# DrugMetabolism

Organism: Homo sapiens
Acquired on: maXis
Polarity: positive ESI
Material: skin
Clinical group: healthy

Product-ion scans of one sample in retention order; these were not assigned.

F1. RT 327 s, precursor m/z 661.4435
| m/z | rel. int. |
|---|---|
| 658.910 | 999 |
| 658.409 | 885 |
| 177.110 | 642 |
| 133.081 | 554 |
| 659.416 | 518 |
| 89.054 | 478 |
| 661.445 | 435 |
| 188.101 | 407 |
| 166.086 | 380 |
| 117.086 | 249 |
| 232.129 | 238 |
| 276.156 | 238 |
| 322.237 | 226 |
| 210.115 | 208 |

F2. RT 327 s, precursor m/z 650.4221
| m/z | rel. int. |
|---|---|
| 650.421 | 999 |
| 647.471 | 305 |
| 648.470 | 143 |
| 647.943 | 68 |
| 647.340 | 35 |
| 337.104 | 24 |
| 133.081 | 20 |
| 177.110 | 18 |
| 648.342 | 15 |
| 639.430 | 15 |
| 639.932 | 15 |
| 89.053 | 11 |
| 221.136 | 11 |
| 232.126 | 5 |

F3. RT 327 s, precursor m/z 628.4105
| m/z | rel. int. |
|---|---|
| 628.408 | 999 |
| 625.931 | 45 |
| 133.082 | 44 |
| 626.434 | 39 |
| 177.110 | 32 |
| 89.055 | 24 |
| 545.401 | 18 |
| 221.137 | 16 |
| 617.416 | 12 |
| 144.075 | 11 |
| 617.921 | 10 |
| 199.123 | 10 |
| 155.097 | 9 |
| 625.482 | 9 |

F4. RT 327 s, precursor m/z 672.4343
| m/z | rel. int. |
|---|---|
| 672.435 | 999 |
| 669.957 | 70 |
| 670.458 | 55 |
| 589.429 | 37 |
| 133.081 | 24 |
| 177.109 | 16 |
| 669.508 | 16 |
| 89.054 | 15 |
| 590.437 | 15 |
| 639.933 | 14 |
| 661.443 | 14 |
| 166.087 | 12 |
| 210.115 | 12 |
| 276.155 | 9 |

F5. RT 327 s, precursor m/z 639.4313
| m/z | rel. int. |
|---|---|
| 89.054 | 999 |
| 177.109 | 942 |
| 133.082 | 912 |
| 636.896 | 842 |
| 636.391 | 832 |
| 639.433 | 593 |
| 637.394 | 499 |
| 210.116 | 474 |
| 232.130 | 460 |
| 166.089 | 458 |
| 188.101 | 450 |
| 144.073 | 394 |
| 254.142 | 341 |
| 344.260 | 289 |

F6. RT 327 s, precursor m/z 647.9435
| m/z | rel. int. |
|---|---|
| 647.943 | 999 |
| 337.103 | 553 |
| 133.082 | 352 |
| 89.053 | 299 |
| 177.108 | 291 |
| 188.102 | 241 |
| 166.087 | 208 |
| 221.136 | 189 |
| 639.930 | 156 |
| 144.074 | 148 |
| 639.426 | 128 |
| 645.466 | 127 |
| 254.145 | 126 |
| 640.438 | 104 |

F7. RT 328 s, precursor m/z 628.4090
| m/z | rel. int. |
|---|---|
| 628.408 | 999 |
| 625.930 | 67 |
| 626.432 | 49 |
| 133.082 | 29 |
| 617.418 | 21 |
| 617.919 | 20 |
| 177.109 | 20 |
| 89.055 | 20 |
| 221.138 | 9 |
| 625.484 | 8 |
| 545.401 | 7 |
| 188.100 | 6 |
| 144.073 | 6 |
| 199.123 | 6 |

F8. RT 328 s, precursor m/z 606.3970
| m/z | rel. int. |
|---|---|
| 606.396 | 999 |
| 603.445 | 502 |
| 604.447 | 206 |
| 603.918 | 34 |
| 595.404 | 24 |
| 133.082 | 24 |
| 89.054 | 24 |
| 177.110 | 18 |
| 221.138 | 14 |
| 595.906 | 11 |
| 199.123 | 10 |
| 144.074 | 8 |
| 166.087 | 8 |
| 85.094 | 7 |

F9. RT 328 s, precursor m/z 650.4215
| m/z | rel. int. |
|---|---|
| 650.421 | 999 |
| 647.470 | 646 |
| 648.473 | 287 |
| 337.104 | 111 |
| 647.942 | 57 |
| 647.340 | 41 |
| 89.053 | 23 |
| 133.080 | 18 |
| 254.142 | 14 |
| 166.089 | 14 |
| 188.100 | 13 |
| 177.109 | 12 |
| 338.109 | 11 |
| 210.114 | 11 |

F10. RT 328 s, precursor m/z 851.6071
| m/z | rel. int. |
|---|---|
| 851.606 | 999 |
| 606.394 | 15 |
| 847.662 | 7 |
| 849.560 | 6 |
| 606.915 | 6 |

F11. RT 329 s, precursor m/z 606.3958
| m/z | rel. int. |
|---|---|
| 606.396 | 999 |
| 603.445 | 305 |
| 604.446 | 132 |
| 603.918 | 49 |
| 133.082 | 20 |
| 595.403 | 20 |
| 89.054 | 18 |
| 177.109 | 14 |
| 595.908 | 12 |
| 166.089 | 9 |
| 483.282 | 6 |
| 144.073 | 6 |
| 221.136 | 6 |
| 210.114 | 6 |

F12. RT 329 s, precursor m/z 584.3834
| m/z | rel. int. |
|---|---|
| 584.382 | 999 |
| 133.082 | 35 |
| 177.108 | 34 |
| 581.906 | 25 |
| 582.408 | 24 |
| 89.053 | 23 |
| 573.395 | 14 |
| 221.136 | 13 |
| 573.891 | 10 |
| 188.102 | 7 |
| 199.124 | 6 |
| 155.095 | 6 |
| 210.115 | 5 |

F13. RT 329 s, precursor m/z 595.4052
| m/z | rel. int. |
|---|---|
| 133.082 | 999 |
| 592.372 | 708 |
| 592.872 | 676 |
| 177.107 | 625 |
| 188.101 | 625 |
| 89.054 | 580 |
| 593.373 | 470 |
| 166.089 | 430 |
| 210.114 | 406 |
| 144.072 | 389 |
| 461.405 | 266 |
| 377.212 | 261 |
| 322.240 | 249 |
| 199.124 | 247 |

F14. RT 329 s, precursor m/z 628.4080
| m/z | rel. int. |
|---|---|
| 628.408 | 999 |
| 625.930 | 71 |
| 626.429 | 45 |
| 133.081 | 39 |
| 89.055 | 29 |
| 545.402 | 21 |
| 483.274 | 18 |
| 298.171 | 16 |
| 232.130 | 16 |
| 177.111 | 15 |
| 188.102 | 15 |
| 595.410 | 14 |
| 87.036 | 12 |
| 210.114 | 12 |

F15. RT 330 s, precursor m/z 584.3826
| m/z | rel. int. |
|---|---|
| 584.382 | 999 |
| 581.901 | 34 |
| 582.406 | 32 |
| 177.109 | 20 |
| 133.081 | 20 |
| 89.054 | 19 |
| 573.391 | 19 |
| 573.894 | 17 |
| 461.262 | 9 |
| 221.136 | 8 |
| 210.112 | 7 |
| 254.140 | 6 |
| 166.087 | 6 |
| 144.075 | 6 |

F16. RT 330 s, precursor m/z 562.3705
| m/z | rel. int. |
|---|---|
| 562.369 | 999 |
| 559.418 | 279 |
| 560.421 | 111 |
| 133.081 | 33 |
| 177.109 | 29 |
| 89.054 | 21 |
| 551.877 | 18 |
| 559.891 | 16 |
| 221.136 | 16 |
| 188.101 | 16 |
| 207.134 | 13 |
| 551.377 | 12 |
| 155.096 | 11 |
| 144.073 | 9 |

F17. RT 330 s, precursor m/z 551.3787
| m/z | rel. int. |
|---|---|
| 133.081 | 999 |
| 89.053 | 865 |
| 177.110 | 646 |
| 210.113 | 531 |
| 166.088 | 418 |
| 144.072 | 416 |
| 188.101 | 355 |
| 254.142 | 263 |
| 439.250 | 250 |
| 322.244 | 228 |
| 549.380 | 212 |
| 377.213 | 181 |
| 322.744 | 166 |
| 85.094 | 164 |

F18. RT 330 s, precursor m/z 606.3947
| m/z | rel. int. |
|---|---|
| 606.395 | 999 |
| 603.444 | 144 |
| 604.449 | 58 |
| 133.082 | 42 |
| 603.915 | 41 |
| 309.279 | 24 |
| 89.053 | 20 |
| 166.087 | 19 |
| 595.909 | 14 |
| 221.135 | 14 |
| 591.435 | 11 |
| 177.107 | 10 |
| 188.100 | 8 |
| 254.137 | 8 |

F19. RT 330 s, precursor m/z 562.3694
| m/z | rel. int. |
|---|---|
| 562.369 | 999 |
| 559.420 | 82 |
| 560.408 | 34 |
| 133.082 | 22 |
| 551.375 | 19 |
| 207.134 | 17 |
| 559.891 | 17 |
| 551.877 | 15 |
| 177.109 | 15 |
| 89.055 | 14 |
| 210.115 | 10 |
| 144.074 | 9 |
| 166.086 | 8 |
| 232.129 | 8 |

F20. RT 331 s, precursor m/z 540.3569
| m/z | rel. int. |
|---|---|
| 540.356 | 999 |
| 89.054 | 37 |
| 133.082 | 34 |
| 177.108 | 27 |
| 497.285 | 13 |
| 221.139 | 13 |
| 529.364 | 13 |
| 538.381 | 13 |
| 537.880 | 12 |
| 199.126 | 11 |
| 144.072 | 11 |
| 155.097 | 11 |
| 529.873 | 10 |
| 124.076 | 9 |

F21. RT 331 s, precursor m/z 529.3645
| m/z | rel. int. |
|---|---|
| 133.082 | 999 |
| 526.381 | 974 |
| 89.054 | 696 |
| 188.100 | 640 |
| 166.087 | 617 |
| 177.109 | 429 |
| 529.362 | 403 |
| 221.135 | 374 |
| 527.383 | 334 |
| 333.185 | 268 |
| 210.116 | 263 |
| 144.073 | 236 |
| 251.053 | 216 |
| 232.126 | 214 |

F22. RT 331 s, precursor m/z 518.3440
| m/z | rel. int. |
|---|---|
| 518.343 | 999 |
| 515.391 | 85 |
| 133.082 | 53 |
| 516.388 | 41 |
| 89.054 | 40 |
| 177.109 | 34 |
| 199.120 | 22 |
| 155.096 | 19 |
| 221.137 | 16 |
| 507.355 | 16 |
| 515.865 | 16 |
| 395.223 | 12 |
| 210.114 | 11 |
| 232.129 | 11 |

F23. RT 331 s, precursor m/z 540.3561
| m/z | rel. int. |
|---|---|
| 540.356 | 999 |
| 529.364 | 30 |
| 133.082 | 27 |
| 89.055 | 23 |
| 144.074 | 15 |
| 497.281 | 14 |
| 417.242 | 11 |
| 254.139 | 10 |
| 177.106 | 10 |
| 529.865 | 9 |
| 221.135 | 8 |
| 166.086 | 8 |
| 537.886 | 8 |
| 538.386 | 7 |

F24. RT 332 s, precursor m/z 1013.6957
| m/z | rel. int. |
|---|---|
| 1013.696 | 999 |
| 1009.735 | 25 |
| 1010.745 | 11 |
| 1011.730 | 7 |
| 483.374 | 6 |

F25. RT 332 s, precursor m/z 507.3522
| m/z | rel. int. |
|---|---|
| 89.054 | 999 |
| 188.102 | 575 |
| 133.083 | 472 |
| 210.116 | 433 |
| 144.075 | 408 |
| 232.128 | 405 |
| 166.088 | 371 |
| 177.110 | 321 |
| 507.354 | 272 |
| 395.226 | 255 |
| 85.095 | 243 |
| 395.726 | 211 |
| 377.217 | 191 |
| 333.180 | 179 |

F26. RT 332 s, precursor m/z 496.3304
| m/z | rel. int. |
|---|---|
| 496.330 | 999 |
| 89.053 | 43 |
| 177.110 | 35 |
| 133.082 | 29 |
| 155.097 | 15 |
| 485.336 | 15 |
| 373.218 | 14 |
| 199.123 | 10 |
| 146.089 | 8 |
| 124.076 | 8 |
| 221.139 | 7 |
| 373.720 | 7 |
| 486.345 | 6 |
| 494.355 | 6 |

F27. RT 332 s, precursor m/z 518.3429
| m/z | rel. int. |
|---|---|
| 518.343 | 999 |
| 177.110 | 34 |
| 89.054 | 23 |
| 515.387 | 23 |
| 188.101 | 17 |
| 133.082 | 15 |
| 516.352 | 14 |
| 515.865 | 13 |
| 221.138 | 12 |
| 516.389 | 10 |
| 507.851 | 9 |
| 309.282 | 9 |
| 395.227 | 9 |
| 232.128 | 8 |

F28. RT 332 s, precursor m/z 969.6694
| m/z | rel. int. |
|---|---|
| 969.670 | 999 |
| 965.714 | 28 |
| 966.724 | 13 |

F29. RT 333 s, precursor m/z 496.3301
| m/z | rel. int. |
|---|---|
| 496.329 | 999 |
| 381.278 | 38 |
| 133.084 | 24 |
| 485.840 | 18 |
| 89.054 | 16 |
| 493.328 | 14 |
| 423.293 | 13 |
| 166.089 | 13 |
| 177.104 | 12 |
| 277.216 | 12 |
| 188.098 | 10 |
| 485.338 | 10 |
| 97.094 | 9 |
| 382.280 | 9 |

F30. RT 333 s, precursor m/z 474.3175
| m/z | rel. int. |
|---|---|
| 474.316 | 999 |
| 133.083 | 49 |
| 89.054 | 35 |
| 177.109 | 34 |
| 471.364 | 21 |
| 363.168 | 18 |
| 419.239 | 18 |
| 455.368 | 14 |
| 472.367 | 14 |
| 166.086 | 13 |
| 155.097 | 12 |
| 307.107 | 11 |
| 420.242 | 9 |
| 463.322 | 8 |

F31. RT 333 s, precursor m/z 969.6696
| m/z | rel. int. |
|---|---|
| 969.669 | 999 |
| 965.714 | 25 |
| 966.716 | 11 |
| 177.108 | 9 |
| 967.682 | 7 |
| 965.628 | 6 |
| 291.212 | 6 |
| 133.081 | 5 |
| 513.356 | 5 |
| 967.736 | 5 |

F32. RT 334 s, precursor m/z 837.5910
| m/z | rel. int. |
|---|---|
| 837.591 | 999 |
| 833.637 | 10 |

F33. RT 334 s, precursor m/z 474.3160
| m/z | rel. int. |
|---|---|
| 474.317 | 999 |
| 419.240 | 45 |
| 471.363 | 39 |
| 143.102 | 38 |
| 363.171 | 35 |
| 89.054 | 28 |
| 177.119 | 25 |
| 307.108 | 24 |
| 472.315 | 21 |
| 364.179 | 19 |
| 457.369 | 17 |
| 351.196 | 17 |
| 102.061 | 17 |
| 147.110 | 16 |

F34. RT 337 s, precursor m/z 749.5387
| m/z | rel. int. |
|---|---|
| 749.539 | 999 |

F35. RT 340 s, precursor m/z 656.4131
| m/z | rel. int. |
|---|---|
| 656.412 | 999 |
| 186.123 | 191 |
| 177.111 | 169 |
| 215.142 | 146 |
| 337.103 | 144 |
| 654.425 | 133 |
| 175.133 | 128 |
| 338.103 | 104 |
| 117.087 | 103 |
| 99.075 | 95 |
| 89.055 | 89 |
| 273.179 | 85 |
| 87.040 | 71 |
| 157.120 | 71 |

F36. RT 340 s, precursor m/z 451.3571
| m/z | rel. int. |
|---|---|
| 451.361 | 999 |
| 201.162 | 454 |
| 187.146 | 397 |
| 391.332 | 362 |
| 205.195 | 151 |
| 203.178 | 149 |
| 413.344 | 149 |
| 177.160 | 142 |
| 217.193 | 140 |
| 241.190 | 140 |
| 161.130 | 132 |
| 107.081 | 128 |
| 392.336 | 128 |
| 242.199 | 124 |

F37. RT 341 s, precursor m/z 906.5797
| m/z | rel. int. |
|---|---|
| 906.579 | 999 |
| 904.604 | 127 |
| 904.104 | 120 |
| 177.109 | 26 |
| 133.084 | 18 |
| 874.073 | 17 |
| 124.075 | 15 |
| 161.113 | 14 |
| 902.628 | 14 |
| 902.528 | 13 |
| 427.375 | 12 |
| 903.542 | 12 |
| 903.608 | 12 |
| 210.131 | 12 |

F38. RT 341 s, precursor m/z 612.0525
| m/z | rel. int. |
|---|---|
| 612.053 | 999 |
| 133.083 | 72 |
| 221.137 | 55 |
| 609.441 | 49 |
| 89.054 | 46 |
| 610.407 | 37 |
| 610.452 | 35 |
| 276.155 | 32 |
| 199.122 | 31 |
| 177.108 | 29 |
| 604.729 | 27 |
| 609.402 | 27 |
| 85.094 | 26 |
| 166.091 | 26 |

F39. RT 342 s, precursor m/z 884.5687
| m/z | rel. int. |
|---|---|
| 884.569 | 999 |
| 882.087 | 123 |
| 882.591 | 117 |
| 880.606 | 35 |
| 881.597 | 28 |
| 177.108 | 19 |
| 851.568 | 16 |
| 133.083 | 15 |
| 221.140 | 13 |
| 852.556 | 12 |
| 210.115 | 11 |
| 445.364 | 10 |
| 397.328 | 9 |
| 852.053 | 9 |

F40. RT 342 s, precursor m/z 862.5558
| m/z | rel. int. |
|---|---|
| 862.555 | 999 |
| 860.582 | 99 |
| 860.077 | 58 |
| 133.082 | 24 |
| 221.138 | 21 |
| 829.550 | 14 |
| 117.085 | 13 |
| 265.162 | 13 |
| 161.117 | 12 |
| 177.108 | 12 |
| 859.630 | 12 |
| 851.558 | 12 |
| 89.053 | 10 |
| 852.558 | 9 |

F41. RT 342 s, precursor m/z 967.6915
| m/z | rel. int. |
|---|---|
| 967.690 | 999 |
| 884.565 | 56 |
| 885.066 | 42 |
| 885.567 | 24 |
| 963.736 | 14 |
| 173.152 | 10 |
| 233.173 | 8 |
| 964.010 | 7 |
| 965.633 | 7 |
| 886.072 | 7 |
| 964.508 | 7 |
| 175.133 | 6 |
| 964.746 | 5 |

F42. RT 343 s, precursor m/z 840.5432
| m/z | rel. int. |
|---|---|
| 840.541 | 999 |
| 838.064 | 121 |
| 838.569 | 120 |
| 133.081 | 40 |
| 177.111 | 30 |
| 836.583 | 27 |
| 837.578 | 21 |
| 221.136 | 19 |
| 89.053 | 19 |
| 829.540 | 12 |
| 341.340 | 11 |
| 117.088 | 10 |
| 830.047 | 9 |
| 166.084 | 9 |

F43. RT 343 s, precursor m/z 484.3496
| m/z | rel. int. |
|---|---|
| 173.150 | 999 |
| 115.106 | 637 |
| 81.024 | 513 |
| 481.363 | 513 |
| 185.132 | 407 |
| 117.086 | 286 |
| 482.367 | 261 |
| 214.153 | 248 |
| 231.194 | 191 |
| 175.130 | 164 |
| 369.262 | 129 |
| 174.157 | 107 |
| 289.236 | 102 |
| 430.290 | 93 |

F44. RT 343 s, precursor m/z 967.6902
| m/z | rel. int. |
|---|---|
| 967.689 | 999 |
| 885.069 | 18 |
| 885.571 | 13 |
| 963.739 | 12 |
| 884.568 | 12 |
| 964.740 | 6 |
| 173.149 | 5 |

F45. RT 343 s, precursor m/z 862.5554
| m/z | rel. int. |
|---|---|
| 862.556 | 999 |
| 860.578 | 103 |
| 860.075 | 94 |
| 829.562 | 30 |
| 133.083 | 22 |
| 177.108 | 21 |
| 166.086 | 19 |
| 210.116 | 19 |
| 859.596 | 16 |
| 188.099 | 15 |
| 858.593 | 15 |
| 199.134 | 10 |
| 852.077 | 10 |
| 336.763 | 8 |

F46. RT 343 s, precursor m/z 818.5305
| m/z | rel. int. |
|---|---|
| 818.529 | 999 |
| 816.553 | 110 |
| 816.048 | 99 |
| 133.081 | 30 |
| 177.110 | 24 |
| 265.163 | 12 |
| 807.543 | 11 |
| 117.088 | 8 |
| 808.040 | 8 |
| 786.022 | 7 |
| 815.562 | 7 |
| 89.054 | 6 |
| 243.151 | 5 |
| 87.037 | 5 |

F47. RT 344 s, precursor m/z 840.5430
| m/z | rel. int. |
|---|---|
| 840.542 | 999 |
| 838.568 | 142 |
| 838.063 | 90 |
| 133.084 | 23 |
| 836.573 | 18 |
| 89.053 | 16 |
| 837.576 | 15 |
| 232.129 | 15 |
| 177.108 | 14 |
| 144.073 | 14 |
| 807.545 | 12 |
| 243.149 | 11 |
| 808.031 | 10 |
| 499.375 | 10 |

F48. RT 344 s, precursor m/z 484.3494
| m/z | rel. int. |
|---|---|
| 173.151 | 999 |
| 115.107 | 978 |
| 481.364 | 793 |
| 185.132 | 455 |
| 81.026 | 418 |
| 231.194 | 364 |
| 117.086 | 283 |
| 214.154 | 240 |
| 233.175 | 203 |
| 482.373 | 200 |
| 101.090 | 169 |
| 175.132 | 167 |
| 387.274 | 120 |
| 445.331 | 119 |

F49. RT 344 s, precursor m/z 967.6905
| m/z | rel. int. |
|---|---|
| 967.690 | 999 |
| 963.728 | 12 |
| 233.174 | 6 |
| 964.741 | 6 |
| 115.106 | 6 |
| 965.655 | 5 |

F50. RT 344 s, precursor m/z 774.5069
| m/z | rel. int. |
|---|---|
| 774.502 | 999 |
| 772.026 | 84 |
| 772.528 | 68 |
| 133.082 | 40 |
| 89.053 | 36 |
| 177.110 | 33 |
| 459.325 | 27 |
| 221.135 | 16 |
| 155.097 | 13 |
| 265.166 | 12 |
| 460.333 | 11 |
| 243.150 | 11 |
| 199.120 | 10 |
| 337.101 | 9 |

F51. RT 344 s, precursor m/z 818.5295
| m/z | rel. int. |
|---|---|
| 818.529 | 999 |
| 816.552 | 114 |
| 816.055 | 75 |
| 177.109 | 33 |
| 133.082 | 20 |
| 785.527 | 15 |
| 144.072 | 14 |
| 89.053 | 13 |
| 166.086 | 13 |
| 188.100 | 12 |
| 786.029 | 11 |
| 774.509 | 10 |
| 232.129 | 9 |
| 265.162 | 9 |

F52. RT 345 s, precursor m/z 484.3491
| m/z | rel. int. |
|---|---|
| 481.361 | 999 |
| 173.152 | 645 |
| 482.368 | 561 |
| 115.106 | 460 |
| 214.152 | 369 |
| 117.088 | 362 |
| 81.024 | 360 |
| 231.192 | 310 |
| 185.135 | 307 |
| 481.830 | 130 |
| 249.202 | 122 |
| 116.110 | 112 |
| 369.267 | 109 |
| 301.223 | 107 |

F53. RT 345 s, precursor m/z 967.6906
| m/z | rel. int. |
|---|---|
| 967.689 | 999 |
| 964.751 | 13 |
| 233.174 | 12 |
| 963.732 | 11 |
| 175.129 | 11 |
| 965.651 | 10 |
| 173.152 | 8 |
| 291.211 | 7 |
| 166.131 | 6 |
| 796.519 | 5 |
| 320.236 | 5 |

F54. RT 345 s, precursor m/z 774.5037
| m/z | rel. int. |
|---|---|
| 774.503 | 999 |
| 772.526 | 115 |
| 772.024 | 110 |
| 133.081 | 22 |
| 177.109 | 16 |
| 221.136 | 14 |
| 89.054 | 14 |
| 459.319 | 10 |
| 741.506 | 9 |
| 763.511 | 8 |
| 188.099 | 7 |
| 243.150 | 7 |
| 764.022 | 7 |
| 199.123 | 6 |

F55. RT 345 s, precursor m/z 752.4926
| m/z | rel. int. |
|---|---|
| 752.490 | 999 |
| 750.011 | 72 |
| 750.518 | 51 |
| 133.082 | 40 |
| 177.108 | 31 |
| 89.053 | 29 |
| 221.134 | 21 |
| 265.164 | 10 |
| 117.086 | 10 |
| 341.341 | 9 |
| 749.538 | 9 |
| 87.040 | 8 |
| 124.077 | 7 |
| 385.369 | 7 |

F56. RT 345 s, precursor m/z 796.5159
| m/z | rel. int. |
|---|---|
| 796.515 | 999 |
| 794.541 | 96 |
| 794.034 | 91 |
| 166.087 | 28 |
| 133.080 | 26 |
| 89.053 | 22 |
| 763.509 | 22 |
| 232.130 | 19 |
| 337.105 | 17 |
| 177.108 | 16 |
| 764.017 | 16 |
| 210.116 | 10 |
| 188.100 | 9 |
| 785.524 | 9 |

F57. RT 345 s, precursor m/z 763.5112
| m/z | rel. int. |
|---|---|
| 760.479 | 999 |
| 760.977 | 972 |
| 763.511 | 928 |
| 133.083 | 856 |
| 177.110 | 725 |
| 89.054 | 639 |
| 761.482 | 616 |
| 166.089 | 463 |
| 188.099 | 406 |
| 761.993 | 335 |
| 232.132 | 297 |
| 144.072 | 274 |
| 385.366 | 268 |
| 336.250 | 256 |

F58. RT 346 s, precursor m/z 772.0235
| m/z | rel. int. |
|---|---|
| 772.026 | 999 |
| 133.082 | 371 |
| 177.110 | 253 |
| 89.053 | 213 |
| 741.997 | 157 |
| 221.140 | 147 |
| 166.089 | 133 |
| 144.072 | 123 |
| 188.101 | 100 |
| 769.553 | 93 |
| 265.163 | 84 |
| 741.491 | 84 |
| 742.505 | 84 |
| 243.152 | 81 |

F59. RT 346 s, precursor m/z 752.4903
| m/z | rel. int. |
|---|---|
| 752.490 | 999 |
| 750.013 | 105 |
| 750.512 | 95 |
| 133.082 | 21 |
| 177.109 | 21 |
| 719.987 | 12 |
| 89.054 | 12 |
| 719.487 | 11 |
| 166.086 | 10 |
| 221.138 | 9 |
| 265.164 | 7 |
| 742.006 | 7 |
| 117.086 | 7 |
| 720.486 | 6 |

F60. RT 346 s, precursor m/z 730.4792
| m/z | rel. int. |
|---|---|
| 730.477 | 999 |
| 727.997 | 73 |
| 728.501 | 58 |
| 133.082 | 33 |
| 177.111 | 29 |
| 89.053 | 25 |
| 221.138 | 17 |
| 117.088 | 13 |
| 719.985 | 10 |
| 144.074 | 10 |
| 265.168 | 9 |
| 243.148 | 8 |
| 199.126 | 6 |
| 137.103 | 6 |

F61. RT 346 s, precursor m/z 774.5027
| m/z | rel. int. |
|---|---|
| 774.503 | 999 |
| 772.023 | 85 |
| 772.527 | 85 |
| 133.082 | 31 |
| 742.000 | 20 |
| 144.074 | 13 |
| 177.109 | 12 |
| 741.493 | 12 |
| 221.137 | 12 |
| 763.517 | 9 |
| 764.008 | 8 |
| 771.560 | 8 |
| 210.119 | 8 |
| 742.497 | 8 |

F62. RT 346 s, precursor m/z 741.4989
| m/z | rel. int. |
|---|---|
| 738.464 | 999 |
| 739.467 | 974 |
| 738.965 | 858 |
| 177.110 | 819 |
| 133.081 | 625 |
| 232.128 | 482 |
| 741.493 | 386 |
| 144.074 | 365 |
| 89.054 | 360 |
| 254.145 | 338 |
| 210.111 | 307 |
| 188.104 | 290 |
| 341.342 | 276 |
| 336.256 | 255 |

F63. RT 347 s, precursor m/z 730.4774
| m/z | rel. int. |
|---|---|
| 730.476 | 999 |
| 727.998 | 99 |
| 728.502 | 87 |
| 133.082 | 21 |
| 177.109 | 19 |
| 719.986 | 12 |
| 719.488 | 10 |
| 221.137 | 10 |
| 89.055 | 9 |
| 697.469 | 8 |
| 117.087 | 7 |
| 175.129 | 7 |
| 697.974 | 7 |
| 144.073 | 7 |

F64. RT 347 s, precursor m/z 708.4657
| m/z | rel. int. |
|---|---|
| 708.464 | 999 |
| 705.988 | 69 |
| 706.487 | 50 |
| 89.054 | 24 |
| 177.110 | 21 |
| 133.081 | 19 |
| 221.134 | 10 |
| 199.122 | 9 |
| 697.471 | 8 |
| 365.133 | 8 |
| 697.969 | 8 |
| 117.087 | 7 |
| 188.101 | 7 |
| 155.095 | 6 |

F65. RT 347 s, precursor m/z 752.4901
| m/z | rel. int. |
|---|---|
| 752.490 | 999 |
| 750.513 | 56 |
| 750.008 | 48 |
| 133.081 | 21 |
| 89.052 | 21 |
| 177.108 | 17 |
| 719.474 | 17 |
| 144.076 | 16 |
| 741.999 | 12 |
| 719.982 | 12 |
| 166.088 | 12 |
| 221.132 | 10 |
| 188.102 | 9 |
| 341.337 | 8 |

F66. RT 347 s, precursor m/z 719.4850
| m/z | rel. int. |
|---|---|
| 133.082 | 999 |
| 716.450 | 773 |
| 716.952 | 701 |
| 177.109 | 578 |
| 717.453 | 563 |
| 89.054 | 523 |
| 117.086 | 446 |
| 188.101 | 401 |
| 144.073 | 385 |
| 175.131 | 373 |
| 166.087 | 325 |
| 232.128 | 317 |
| 719.486 | 268 |
| 108.082 | 249 |

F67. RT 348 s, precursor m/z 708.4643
| m/z | rel. int. |
|---|---|
| 708.463 | 999 |
| 705.985 | 80 |
| 706.486 | 70 |
| 133.082 | 23 |
| 177.110 | 22 |
| 89.054 | 16 |
| 697.971 | 11 |
| 221.136 | 11 |
| 697.467 | 10 |
| 675.962 | 10 |
| 365.135 | 9 |
| 675.457 | 8 |
| 166.087 | 8 |
| 210.115 | 6 |

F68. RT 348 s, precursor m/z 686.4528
| m/z | rel. int. |
|---|---|
| 686.450 | 999 |
| 684.475 | 50 |
| 683.973 | 50 |
| 133.082 | 40 |
| 89.054 | 28 |
| 177.110 | 24 |
| 221.136 | 19 |
| 117.087 | 12 |
| 675.462 | 11 |
| 215.144 | 11 |
| 199.124 | 9 |
| 243.151 | 9 |
| 144.075 | 8 |
| 675.962 | 8 |

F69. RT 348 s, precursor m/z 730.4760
| m/z | rel. int. |
|---|---|
| 730.477 | 999 |
| 727.997 | 91 |
| 728.500 | 58 |
| 117.086 | 39 |
| 133.083 | 36 |
| 697.971 | 30 |
| 177.107 | 28 |
| 697.470 | 21 |
| 224.165 | 18 |
| 175.133 | 17 |
| 89.053 | 15 |
| 221.136 | 15 |
| 210.113 | 13 |
| 719.492 | 13 |

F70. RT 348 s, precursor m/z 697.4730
| m/z | rel. int. |
|---|---|
| 694.437 | 999 |
| 694.935 | 753 |
| 89.053 | 740 |
| 177.109 | 704 |
| 695.438 | 695 |
| 133.083 | 624 |
| 697.482 | 532 |
| 188.103 | 320 |
| 210.114 | 315 |
| 144.071 | 314 |
| 695.947 | 300 |
| 166.088 | 291 |
| 380.286 | 288 |
| 221.137 | 260 |

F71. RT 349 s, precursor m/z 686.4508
| m/z | rel. int. |
|---|---|
| 686.450 | 999 |
| 683.972 | 79 |
| 684.473 | 60 |
| 133.082 | 26 |
| 177.110 | 25 |
| 186.120 | 21 |
| 653.445 | 14 |
| 675.462 | 14 |
| 117.086 | 13 |
| 89.053 | 13 |
| 653.943 | 12 |
| 675.960 | 10 |
| 166.086 | 9 |
| 144.074 | 8 |

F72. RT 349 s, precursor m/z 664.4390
| m/z | rel. int. |
|---|---|
| 664.437 | 999 |
| 662.459 | 43 |
| 661.958 | 40 |
| 133.082 | 26 |
| 177.110 | 26 |
| 89.054 | 21 |
| 221.136 | 14 |
| 653.445 | 12 |
| 199.123 | 8 |
| 188.101 | 8 |
| 155.094 | 8 |
| 166.087 | 8 |
| 144.073 | 7 |
| 265.163 | 7 |

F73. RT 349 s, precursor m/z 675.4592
| m/z | rel. int. |
|---|---|
| 133.082 | 999 |
| 365.135 | 882 |
| 672.425 | 843 |
| 177.109 | 759 |
| 117.087 | 739 |
| 672.925 | 725 |
| 175.130 | 562 |
| 166.088 | 549 |
| 675.457 | 542 |
| 89.054 | 532 |
| 108.081 | 513 |
| 673.428 | 490 |
| 233.172 | 445 |
| 210.115 | 337 |

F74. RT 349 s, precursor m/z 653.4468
| m/z | rel. int. |
|---|---|
| 337.104 | 999 |
| 89.053 | 371 |
| 133.081 | 353 |
| 338.107 | 254 |
| 177.109 | 243 |
| 653.446 | 227 |
| 144.073 | 191 |
| 188.100 | 190 |
| 166.086 | 176 |
| 276.156 | 163 |
| 650.410 | 163 |
| 232.129 | 157 |
| 117.086 | 135 |
| 650.908 | 130 |

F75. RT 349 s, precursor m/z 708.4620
| m/z | rel. int. |
|---|---|
| 708.463 | 999 |
| 706.488 | 65 |
| 365.135 | 59 |
| 177.109 | 46 |
| 705.984 | 45 |
| 675.964 | 23 |
| 675.456 | 22 |
| 89.053 | 22 |
| 166.085 | 21 |
| 133.081 | 18 |
| 366.134 | 17 |
| 144.074 | 15 |
| 221.133 | 15 |
| 705.500 | 15 |

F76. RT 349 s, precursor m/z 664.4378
| m/z | rel. int. |
|---|---|
| 664.438 | 999 |
| 661.959 | 73 |
| 662.460 | 56 |
| 133.081 | 24 |
| 177.109 | 24 |
| 89.053 | 23 |
| 653.948 | 17 |
| 653.447 | 16 |
| 631.934 | 11 |
| 631.433 | 10 |
| 166.088 | 9 |
| 117.087 | 8 |
| 221.137 | 8 |
| 654.448 | 7 |

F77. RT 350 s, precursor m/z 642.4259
| m/z | rel. int. |
|---|---|
| 642.424 | 999 |
| 639.947 | 44 |
| 640.447 | 43 |
| 133.081 | 38 |
| 177.111 | 30 |
| 89.054 | 25 |
| 221.137 | 14 |
| 631.434 | 11 |
| 631.929 | 10 |
| 117.088 | 10 |
| 243.147 | 9 |
| 166.087 | 7 |
| 265.163 | 7 |
| 144.073 | 7 |

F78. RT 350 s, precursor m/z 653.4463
| m/z | rel. int. |
|---|---|
| 337.104 | 999 |
| 650.412 | 244 |
| 133.081 | 243 |
| 338.107 | 226 |
| 188.100 | 200 |
| 166.089 | 187 |
| 89.054 | 169 |
| 650.910 | 151 |
| 177.110 | 138 |
| 653.445 | 130 |
| 144.075 | 94 |
| 232.128 | 88 |
| 651.411 | 85 |
| 254.140 | 83 |

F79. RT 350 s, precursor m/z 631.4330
| m/z | rel. int. |
|---|---|
| 133.082 | 999 |
| 89.054 | 599 |
| 188.101 | 435 |
| 166.086 | 363 |
| 631.434 | 338 |
| 628.395 | 308 |
| 177.107 | 276 |
| 232.129 | 248 |
| 629.449 | 238 |
| 254.141 | 224 |
| 276.155 | 217 |
| 377.213 | 216 |
| 144.073 | 206 |
| 358.267 | 201 |

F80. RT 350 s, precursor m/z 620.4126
| m/z | rel. int. |
|---|---|
| 620.411 | 999 |
| 617.932 | 50 |
| 618.433 | 37 |
| 540.005 | 36 |
| 133.082 | 35 |
| 177.109 | 32 |
| 609.420 | 21 |
| 89.054 | 21 |
| 477.987 | 16 |
| 558.018 | 15 |
| 221.137 | 14 |
| 155.096 | 12 |
| 609.923 | 12 |
| 265.163 | 10 |

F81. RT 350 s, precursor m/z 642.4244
| m/z | rel. int. |
|---|---|
| 642.424 | 999 |
| 640.445 | 52 |
| 639.945 | 49 |
| 133.082 | 28 |
| 177.108 | 14 |
| 166.087 | 12 |
| 144.075 | 11 |
| 631.433 | 10 |
| 89.054 | 10 |
| 117.085 | 9 |
| 254.146 | 9 |
| 609.417 | 9 |
| 221.136 | 9 |
| 188.100 | 8 |

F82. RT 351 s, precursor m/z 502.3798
| m/z | rel. int. |
|---|---|
| 117.086 | 999 |
| 115.107 | 568 |
| 175.130 | 542 |
| 173.150 | 207 |
| 233.172 | 205 |
| 99.074 | 100 |
| 499.377 | 99 |
| 115.070 | 82 |
| 176.131 | 76 |
| 291.213 | 72 |
| 500.387 | 69 |
| 118.090 | 66 |
| 101.091 | 56 |
| 116.108 | 39 |

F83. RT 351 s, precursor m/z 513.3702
| m/z | rel. int. |
|---|---|
| 115.106 | 999 |
| 173.151 | 939 |
| 81.024 | 564 |
| 117.085 | 447 |
| 185.132 | 399 |
| 214.152 | 370 |
| 231.193 | 334 |
| 175.130 | 200 |
| 233.175 | 185 |
| 174.154 | 156 |
| 243.176 | 143 |
| 429.280 | 120 |
| 445.318 | 117 |
| 116.110 | 109 |

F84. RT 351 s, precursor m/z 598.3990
| m/z | rel. int. |
|---|---|
| 598.398 | 999 |
| 177.110 | 34 |
| 133.081 | 31 |
| 595.920 | 30 |
| 596.422 | 28 |
| 89.054 | 22 |
| 587.410 | 17 |
| 199.121 | 14 |
| 587.908 | 11 |
| 221.138 | 11 |
| 155.096 | 10 |
| 243.150 | 9 |
| 188.100 | 7 |
| 588.407 | 6 |

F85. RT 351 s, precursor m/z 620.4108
| m/z | rel. int. |
|---|---|
| 620.411 | 999 |
| 540.004 | 83 |
| 618.436 | 38 |
| 617.932 | 34 |
| 558.018 | 31 |
| 133.082 | 24 |
| 477.987 | 23 |
| 393.970 | 18 |
| 177.108 | 18 |
| 475.994 | 16 |
| 455.984 | 16 |
| 89.054 | 15 |
| 166.087 | 13 |
| 541.012 | 13 |

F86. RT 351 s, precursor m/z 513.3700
| m/z | rel. int. |
|---|---|
| 173.151 | 999 |
| 115.107 | 890 |
| 117.087 | 731 |
| 81.024 | 709 |
| 185.131 | 661 |
| 214.152 | 428 |
| 231.194 | 383 |
| 233.173 | 299 |
| 175.130 | 254 |
| 371.238 | 221 |
| 243.176 | 208 |
| 429.282 | 167 |
| 174.151 | 148 |
| 116.111 | 130 |

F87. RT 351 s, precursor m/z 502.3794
| m/z | rel. int. |
|---|---|
| 117.086 | 999 |
| 175.130 | 519 |
| 115.107 | 455 |
| 233.172 | 251 |
| 173.151 | 198 |
| 101.089 | 128 |
| 499.376 | 109 |
| 118.089 | 70 |
| 99.076 | 64 |
| 115.072 | 63 |
| 500.373 | 56 |
| 108.081 | 50 |
| 349.260 | 48 |
| 439.359 | 46 |

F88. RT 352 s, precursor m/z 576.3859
| m/z | rel. int. |
|---|---|
| 576.385 | 999 |
| 177.110 | 40 |
| 133.082 | 32 |
| 89.054 | 31 |
| 573.908 | 24 |
| 199.123 | 18 |
| 574.406 | 17 |
| 565.395 | 17 |
| 565.898 | 15 |
| 221.137 | 13 |
| 144.074 | 11 |
| 243.150 | 9 |
| 155.096 | 9 |
| 566.396 | 8 |

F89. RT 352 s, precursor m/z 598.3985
| m/z | rel. int. |
|---|---|
| 598.398 | 999 |
| 177.107 | 26 |
| 596.422 | 24 |
| 133.082 | 23 |
| 595.923 | 22 |
| 89.054 | 12 |
| 188.100 | 12 |
| 166.086 | 11 |
| 587.404 | 10 |
| 117.087 | 9 |
| 144.074 | 9 |
| 587.913 | 8 |
| 210.114 | 8 |
| 221.136 | 8 |

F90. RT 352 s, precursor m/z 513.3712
| m/z | rel. int. |
|---|---|
| 173.151 | 999 |
| 115.106 | 808 |
| 81.025 | 641 |
| 185.131 | 589 |
| 214.154 | 360 |
| 231.193 | 350 |
| 117.085 | 314 |
| 371.240 | 173 |
| 243.176 | 172 |
| 101.090 | 168 |
| 175.131 | 162 |
| 233.172 | 162 |
| 429.289 | 148 |
| 510.855 | 140 |

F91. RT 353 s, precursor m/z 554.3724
| m/z | rel. int. |
|---|---|
| 554.372 | 999 |
| 133.082 | 46 |
| 177.109 | 29 |
| 89.053 | 27 |
| 221.137 | 26 |
| 543.378 | 18 |
| 552.395 | 18 |
| 543.882 | 17 |
| 551.892 | 15 |
| 155.095 | 15 |
| 188.100 | 12 |
| 551.633 | 10 |
| 199.123 | 9 |
| 417.242 | 8 |
